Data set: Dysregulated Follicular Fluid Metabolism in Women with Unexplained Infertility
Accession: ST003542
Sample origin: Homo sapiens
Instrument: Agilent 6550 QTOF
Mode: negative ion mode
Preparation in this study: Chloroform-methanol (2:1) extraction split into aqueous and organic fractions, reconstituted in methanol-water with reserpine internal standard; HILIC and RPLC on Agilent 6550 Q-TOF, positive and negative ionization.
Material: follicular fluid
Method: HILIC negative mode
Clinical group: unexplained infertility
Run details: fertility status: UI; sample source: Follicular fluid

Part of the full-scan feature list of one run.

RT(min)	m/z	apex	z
4.24	867.0273	1.2e3	-
4.24	697.0198	1.2e3	-
4.24	769.0205	1.2e3	-
4.24	813.0214	1.2e3	-
4.24	869.0260	1.2e3	-
4.24	715.0168	1.1e3	-
4.32	748.5536	3.8e3	1
4.32	223.0410	3.8e3	-
4.32	373.1096	3.2e3	-
4.32	829.6339	3.1e3	-
4.32	251.1091	3.1e3	-
4.32	941.6245	2.8e3	-
4.32	831.6471	2.7e3	-
4.32	931.5938	2.4e3	-
4.32	102.9558	2.1e3	-
4.32	865.0226	1.4e3	-
4.32	841.0263	1.3e3	-
4.32	655.0162	1.2e3	-
4.32	753.0215	1.1e3	-
4.32	739.0147	1.1e3	-
4.32	814.0314	1.1e3	-
4.32	741.0210	1.1e3	-
4.32	754.0217	1.1e3	-
4.32	729.0227	1.0e3	-
4.32	659.0160	1.0e3	-
4.32	806.0278	1.0e3	-
4.41	520.6704	5.0e3	-
4.41	444.7409	5.0e3	-
4.41	774.5497	4.5e3	-
4.41	738.5297	4.5e3	-
4.41	831.5182	4.3e3	-
4.41	616.6577	4.0e3	-
4.41	770.5527	3.7e3	-
4.41	856.5143	3.6e3	-
4.41	532.6968	3.4e3	-
4.41	503.2435	3.2e3	-
4.41	518.6738	2.9e3	-
4.41	280.9040	1.9e3	-
4.41	204.8860	1.9e3	-
4.51	866.5396	4.6e3	-
4.51	700.6177	4.4e3	-
4.51	202.8884	4.0e3	-
4.51	784.5782	3.8e3	-
4.51	878.5673	3.7e3	-
4.51	542.7261	3.3e3	-
4.51	463.1171	3.2e3	-
4.51	864.5426	3.1e3	-
4.51	138.0531	3.1e3	-
4.51	374.8050	3.0e3	-
4.51	290.8440	2.0e3	-
4.51	409.3052	1.4e3	-
4.51	113.0218	1.4e3	-
4.59	968.5614	5.0e3	-
4.59	720.6762	3.0e3	-
4.59	320.9938	2.8e3	-
4.59	217.0459	1.3e3	-
4.67	698.2157	4.3e3	-
4.67	648.2825	4.3e3	-
4.67	652.3144	4.1e3	-
4.67	563.2620	4.0e3	-
4.67	255.2285	3.7e3	-
4.67	797.1143	3.4e3	-
4.67	560.3229	3.4e3	-
4.67	409.2016	3.4e3	-
4.67	616.2534	3.3e3	-
4.67	417.0766	3.2e3	-
4.67	223.0206	3.1e3	-
4.67	700.2137	2.4e3	-
4.67	447.1760	2.1e3	-
4.67	449.1034	1.8e3	-
4.75	453.1915	4.3e3	-
4.75	331.0773	2.2e3	-
4.75	555.1645	1.5e3	-
4.82	147.0419	3.9e3	-
4.82	327.1031	3.9e3	-
4.82	605.2164	3.7e3	1
4.82	561.2476	1.9e3	-
4.82	442.1939	1.6e3	-
4.82	433.1561	1.3e3	-
4.87	135.0419	2.6e3	-
4.87	191.0306	2.3e3	-
4.87	395.1868	1.8e3	-
4.87	607.1711	1.1e3	-
4.87	515.1287	1.0e3	-
4.87	311.0579	9.3e2	-
4.88	505.2592	4.9e3	1
4.88	541.2345	3.9e3	1
4.88	559.1859	2.8e3	-
4.88	561.1837	1.3e3	-
4.88	707.0215	1.2e3	-
4.88	211.0937	1.0e3	-
4.88	615.0102	9.4e2	-
4.88	647.0130	8.7e2	-
4.88	703.0212	8.5e2	-
4.88	525.1539	8.4e2	-
4.88	613.0084	7.9e2	-
4.94	173.0058	3.0e3	-
4.94	477.0977	2.4e3	-
4.94	179.0323	2.3e3	-
4.94	493.1488	1.8e3	-
4.94	832.0253	1.0e3	-
4.94	293.0814	9.8e2	-
4.94	503.1675	9.4e2	-
4.96	299.0731	4.8e3	-
4.96	361.1601	3.3e3	-
4.96	415.1546	2.7e3	-
4.96	906.6027	2.1e3	-
4.96	447.1455	1.9e3	-
4.96	824.0224	9.7e2	-
4.96	751.0283	9.6e2	-
4.96	439.1723	9.1e2	-
4.96	868.0240	8.9e2	-
4.99	451.1321	3.8e3	-
4.99	585.2083	2.0e3	-
4.99	493.1854	1.3e3	-
4.99	783.2756	1.2e3	-
4.99	549.2469	1.1e3	-
4.99	427.1746	1.1e3	-
4.99	737.0127	9.7e2	-
4.99	688.0190	8.6e2	-
5.03	567.1998	2.5e3	-
5.03	423.1852	1.4e3	-
5.03	453.1310	1.2e3	-
5.03	459.1255	1.2e3	-
5.03	829.0238	1.2e3	-
5.03	225.0374	1.2e3	-
5.03	429.1354	1.2e3	-
5.03	773.0250	1.2e3	1
5.03	539.2064	1.1e3	-
5.03	875.0280	9.6e2	-
5.03	996.0348	9.3e2	-
5.03	796.0266	9.3e2	-
5.03	651.0081	8.6e2	-
5.05	405.1338	2.4e3	-
5.05	395.1056	1.9e3	-
5.05	587.1471	1.7e3	-
5.05	380.9736	1.6e3	-
5.05	267.0748	1.6e3	-
5.05	162.0266	1.5e3	-
5.05	377.1183	1.4e3	-
5.05	901.0261	1.3e3	1
5.05	927.0181	1.2e3	-
5.05	488.9583	1.1e3	-
5.05	343.0766	1.0e3	-
5.05	441.1135	1.0e3	-
5.05	681.0116	9.8e2	-
5.05	297.0707	9.7e2	-
5.05	782.0165	9.3e2	-
5.05	828.0250	9.2e2	-
5.05	760.0318	9.1e2	-
5.05	900.0318	9.0e2	-
5.05	778.0167	8.3e2	-
5.06	573.1679	4.6e3	1
5.06	583.1957	3.6e3	1
5.06	107.0477	3.3e3	-
5.06	188.1253	2.5e3	-
5.06	565.2772	2.1e3	-
5.06	941.0251	1.3e3	-
5.06	831.0231	1.2e3	-
5.06	769.2260	1.2e3	-
5.06	699.0130	1.2e3	-
5.06	971.0260	1.0e3	-
5.06	713.0194	9.8e2	-
5.06	776.0244	9.8e2	-
5.06	792.0257	9.4e2	-
5.06	191.0670	9.4e2	-
5.06	709.0125	9.3e2	-
5.06	892.0249	9.1e2	-
5.06	720.0166	8.9e2	-
5.06	802.0204	8.9e2	-
5.08	235.0579	3.0e3	-
5.08	551.1713	2.9e3	1
5.08	237.0933	2.0e3	-
5.08	307.0985	1.1e3	-
5.08	911.0227	1.1e3	-
5.08	997.0314	1.1e3	-
5.08	728.0112	8.6e2	-
5.12	475.1410	2.6e3	-
5.12	323.1191	2.5e3	-
5.12	507.1675	2.4e3	-
5.12	267.0716	2.4e3	-
5.12	489.1555	1.8e3	-
5.12	497.1460	1.4e3	-
5.12	125.0579	1.2e3	-
5.12	202.0516	1.1e3	-
5.12	814.0226	9.9e2	-
5.12	764.0142	9.9e2	-
5.12	736.0196	9.7e2	-
5.12	748.0205	9.5e2	-
5.12	864.0307	9.4e2	-
5.14	465.1116	3.1e3	-
5.14	273.0700	2.9e3	-
5.14	442.1776	2.3e3	-
5.14	261.0714	2.3e3	-
5.14	187.0571	1.7e3	-
5.14	581.2364	1.6e3	-
5.14	275.0694	1.6e3	-
5.14	437.1516	1.4e3	-
5.14	209.0086	1.3e3	-
5.14	389.1181	1.3e3	-
5.14	841.0217	1.2e3	-
5.14	949.0290	1.2e3	-
5.14	491.1500	1.1e3	-
5.14	976.0378	1.1e3	-
5.14	838.0217	1.0e3	-
5.14	369.1145	9.3e2	-
5.14	162.9996	8.6e2	-
5.16	650.1579	3.2e3	2
5.16	309.0966	3.1e3	-
5.16	443.1789	3.0e3	-
5.16	432.1367	1.9e3	-
5.16	571.2094	1.8e3	-
5.16	411.1829	1.3e3	-
5.16	809.0250	1.3e3	-
5.16	281.1347	1.2e3	-
5.16	397.1022	1.1e3	-
5.16	668.1449	1.1e3	-
5.16	573.2140	1.1e3	-
5.16	746.0212	1.1e3	-
5.16	850.0284	1.0e3	-
5.16	341.0979	1.0e3	-
5.16	794.0250	9.5e2	-
5.16	651.0144	9.4e2	-
5.16	722.0190	8.8e2	-
5.20	183.0993	4.7e3	-
5.20	309.1322	3.8e3	-
5.20	243.0238	3.4e3	-
5.20	247.0369	2.9e3	-
5.20	335.0532	1.6e3	-
5.20	971.0399	1.5e3	1
5.20	705.0189	1.4e3	-
5.20	718.0216	1.3e3	-
5.20	823.0233	1.3e3	-
5.20	946.0383	1.3e3	-
5.20	724.0290	1.1e3	-
5.23	145.0841	4.7e3	-
5.23	213.0133	4.5e3	-
5.23	199.0575	4.2e3	-
5.23	201.0519	4.1e3	-
5.23	333.0549	3.8e3	-
5.23	477.1555	2.1e3	-
5.23	801.0300	1.5e3	-
5.23	977.0425	1.5e3	-
5.23	863.0338	1.5e3	-
5.23	959.0450	1.4e3	1
5.23	893.0393	1.4e3	-
5.23	911.0400	1.4e3	1
5.23	116.9934	1.4e3	-
5.23	985.0455	1.4e3	1
5.23	789.0271	1.4e3	-
5.23	697.0211	1.3e3	-
5.23	816.0300	1.3e3	-
5.23	635.0211	1.3e3	-
5.23	934.0340	1.2e3	-
5.23	725.0200	1.2e3	-
5.23	681.0193	1.2e3	-
5.23	684.0164	1.1e3	-
5.23	714.0224	1.1e3	-
5.23	926.0423	1.1e3	-
5.23	736.0305	1.1e3	-
5.23	896.0314	1.0e3	-
5.23	982.0421	9.9e2	-
5.23	942.0371	9.8e2	-
5.29	476.2723	3.7e3	-
5.29	305.0254	3.2e3	-
5.29	209.0424	3.1e3	-
5.29	478.2882	3.0e3	-
5.29	425.1122	2.8e3	-
5.29	293.0654	2.5e3	-
5.29	500.2721	2.2e3	-
5.29	785.0303	1.8e3	1
5.29	336.0937	1.8e3	-
5.29	825.0346	1.8e3	1
5.29	797.0352	1.8e3	-
5.29	198.0374	1.8e3	-
5.29	777.0331	1.7e3	-
5.29	907.0386	1.7e3	1
5.29	721.0210	1.7e3	-
5.29	791.0249	1.6e3	-
5.29	837.0381	1.6e3	-
5.29	865.0364	1.6e3	1
5.29	751.0238	1.5e3	-
5.29	846.0308	1.5e3	-
5.29	921.0394	1.5e3	-
5.29	717.0226	1.5e3	-
5.29	770.0343	1.5e3	-
5.29	743.0311	1.4e3	-
5.29	817.0347	1.4e3	-
5.29	953.0401	1.4e3	1
5.29	836.0357	1.4e3	-
5.29	739.0256	1.4e3	-
5.29	901.0439	1.4e3	-
5.29	899.0416	1.4e3	-
5.29	804.0320	1.4e3	-
5.29	723.0246	1.4e3	-
5.29	947.0399	1.4e3	1
5.29	808.0337	1.3e3	-
5.29	761.0202	1.3e3	-
5.29	755.0209	1.3e3	-
5.29	715.0307	1.3e3	-
5.29	822.0337	1.3e3	-
5.29	918.0368	1.3e3	-
5.29	993.0494	1.2e3	1
5.29	984.0468	1.2e3	-
5.29	780.0264	1.2e3	-
5.29	988.0429	1.1e3	-
5.29	666.0294	1.0e3	-
5.29	702.0256	1.0e3	-
5.29	704.0208	1.0e3	-
5.29	676.0199	9.0e2	-
5.34	159.0420	5.0e3	-
5.34	189.0333	3.8e3	-
5.34	365.0949	3.8e3	-
5.34	197.0631	3.0e3	-
5.34	182.9943	2.9e3	-
5.34	187.0941	2.5e3	-
5.34	133.0114	2.1e3	-
5.34	357.0946	1.8e3	-
5.34	379.1000	1.7e3	-
5.34	169.0108	1.7e3	-
5.34	840.0370	1.6e3	-
5.34	829.0361	1.6e3	-
5.34	795.0302	1.6e3	1
5.34	771.0265	1.6e3	-
5.34	873.0428	1.6e3	-
5.34	841.0347	1.6e3	-
5.34	809.0372	1.6e3	-
5.34	810.0325	1.6e3	-
5.34	719.0268	1.5e3	-
5.34	219.0479	1.5e3	-
5.34	885.0287	1.5e3	-
5.34	835.0335	1.5e3	-
5.34	875.0405	1.5e3	-
5.34	851.0277	1.5e3	1
5.34	815.0273	1.5e3	-
5.34	814.0353	1.5e3	-
5.34	967.0463	1.5e3	-
5.34	943.0294	1.5e3	-
5.34	882.0485	1.5e3	-
5.34	903.0325	1.5e3	-
5.34	803.0267	1.4e3	-
5.34	845.0355	1.4e3	-
5.34	919.0476	1.4e3	-
5.34	731.0303	1.4e3	-
5.34	855.0318	1.4e3	1
5.34	937.0440	1.4e3	1
5.34	859.0369	1.4e3	-
5.34	869.0394	1.4e3	-
5.34	709.0223	1.4e3	-
5.34	838.0442	1.4e3	-
5.34	761.0357	1.4e3	-
5.34	831.0356	1.4e3	-
5.34	715.0193	1.4e3	-
5.34	779.0231	1.4e3	-
5.34	802.0351	1.3e3	-
5.34	894.0445	1.3e3	-
5.34	711.0196	1.3e3	-
5.34	923.0412	1.3e3	-
5.34	741.0315	1.3e3	-
5.34	834.0352	1.3e3	-
5.34	782.0292	1.3e3	-
5.34	824.0336	1.3e3	-
5.34	737.0231	1.3e3	-
5.34	772.0322	1.3e3	-
5.34	806.0339	1.3e3	-
5.34	832.0361	1.3e3	-
5.34	790.0342	1.3e3	-
5.34	768.0267	1.3e3	-
5.34	784.0334	1.2e3	-
5.34	726.0311	1.2e3	-
5.34	892.0388	1.2e3	-
5.34	675.0197	1.2e3	-
5.34	679.0215	1.2e3	-
5.34	932.0470	1.2e3	-
5.34	729.0274	1.2e3	-
5.34	667.0164	1.2e3	-
5.34	701.0199	1.2e3	-
5.34	647.0210	1.2e3	-
5.34	970.0508	1.2e3	-
5.34	643.0149	1.2e3	-
5.34	753.0299	1.2e3	-
5.34	685.0222	1.2e3	-
5.34	769.0261	1.2e3	-
5.34	952.0532	1.1e3	-
5.34	762.0262	1.1e3	-
5.34	663.0217	1.1e3	-
5.34	623.0136	1.1e3	-
5.34	954.0320	1.1e3	-
5.34	631.0221	9.6e2	-
5.37	111.0062	4.8e3	-
5.37	265.0527	3.9e3	-
5.37	485.2169	3.6e3	-
5.37	239.1248	3.2e3	-
5.37	343.2075	3.2e3	-
5.37	229.1038	1.7e3	-
5.37	849.0415	1.7e3	1
5.37	733.0274	1.7e3	1
5.37	799.0328	1.6e3	1
5.37	811.0321	1.6e3	1
5.37	861.0360	1.6e3	1
